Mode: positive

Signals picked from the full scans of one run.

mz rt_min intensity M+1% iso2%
664.666 16.29 2.6e1 - -
487.351 16.29 1.5e1 - -
640.574 16.29 1.5e1 - -
703.560 16.29 6.8e0 - -
618.596 16.30 3.8e1 - -
601.550 16.30 1.6e1 - -
558.499 16.30 1.4e1 - -
482.468 16.30 1.2e1 - -
470.473 16.30 8.0e0 - -
786.691 16.30 7.1e0 - -
574.546 16.31 2.4e1 - -
680.686 16.31 2.3e1 - -
217.107 16.31 1.7e1 - -
136.021 16.31 1.4e1 - -
566.567 16.32 3.7e1 - -
646.634 16.32 3.0e1 - -
630.592 16.32 2.7e1 - -
182.971 16.32 2.5e1 - -
652.672 16.32 2.2e1 - -
391.301 16.32 1.2e1 - -
149.929 16.32 8.1e0 - -
182.200 16.33 2.3e1 - -
672.636 16.33 2.1e1 - -
406.344 16.33 2.1e1 - -
494.464 16.33 1.2e1 - -
129.990 16.33 8.7e0 - -
147.932 16.33 8.1e0 - -
433.239 16.33 7.1e0 - -
102.133 16.34 3.5e1 - -
603.567 16.34 2.9e1 - -
526.527 16.34 2.4e1 - -
545.488 16.34 1.0e1 - -
630.602 16.35 3.1e1 - -
634.618 16.35 2.9e1 - -
590.583 16.35 2.8e1 - -
619.596 16.35 2.5e1 - -
102.080 16.35 1.7e1 - -
714.723 16.35 7.9e0 - -
524.525 16.35 3.4e1 - -
646.650 16.35 2.6e1 - -
273.179 16.35 2.0e1 - -
555.583 16.35 1.7e1 - -
668.687 16.35 1.2e1 - -
142.096 16.35 7.1e0 - -
564.560 16.36 3.8e1 - -
523.502 16.36 1.6e1 - -
113.021 16.36 1.0e1 - -
624.212 16.37 2.5e1 - -
605.594 16.37 2.5e1 - -
510.494 16.37 2.0e1 - -
105.956 16.37 1.5e1 - -
284.912 16.37 1.4e1 - -
612.664 16.37 1.3e1 - -
585.517 16.37 1.2e1 - -
734.739 16.37 1.0e1 - -
406.336 16.38 2.6e1 - -
614.548 16.38 2.4e1 - -
715.687 16.38 9.9e0 - -
758.736 16.38 6.1e0 - -
928.225 16.38 5.1e0 - -
596.607 16.39 3.5e1 - -
103.960 16.39 2.2e1 - -
100.013 16.39 8.1e0 - -
550.543 16.40 3.3e1 - -
590.565 16.40 3.2e1 - -
662.665 16.40 3.0e1 - -
581.591 16.40 2.6e1 - -
141.990 16.40 1.5e1 - -
100.082 16.40 6.1e0 - -
568.583 16.40 3.6e1 - -
562.543 16.40 3.1e1 - -
549.514 16.40 2.3e1 - -
678.709 16.40 2.2e1 - -
721.384 16.40 1.2e1 - -
143.964 16.41 3.3e1 - -
632.614 16.41 2.9e1 - -
636.653 16.41 2.6e1 - -
560.521 16.41 1.7e1 - -
112.091 16.41 1.6e1 - -
572.523 16.41 1.5e1 - -
604.583 16.42 3.6e1 - -
602.567 16.42 2.6e1 - -
624.646 16.42 2.2e1 - -
615.573 16.42 2.2e1 - -
563.537 16.42 2.0e1 - -
140.999 16.42 2.0e1 - -
111.521 16.42 1.4e1 - -
526.432 16.42 1.2e1 - -
646.634 16.43 3.1e1 - -
616.585 16.43 2.7e1 - -
638.236 16.43 2.0e1 - -
788.607 16.43 9.1e0 - -
660.645 16.44 3.2e1 - -
648.640 16.44 2.7e1 - -
652.686 16.44 2.5e1 - -
613.549 16.44 1.8e1 - -
413.273 16.44 1.5e1 - -
506.482 16.44 1.5e1 - -
639.221 16.44 1.5e1 - -
149.024 16.44 1.2e1 - -
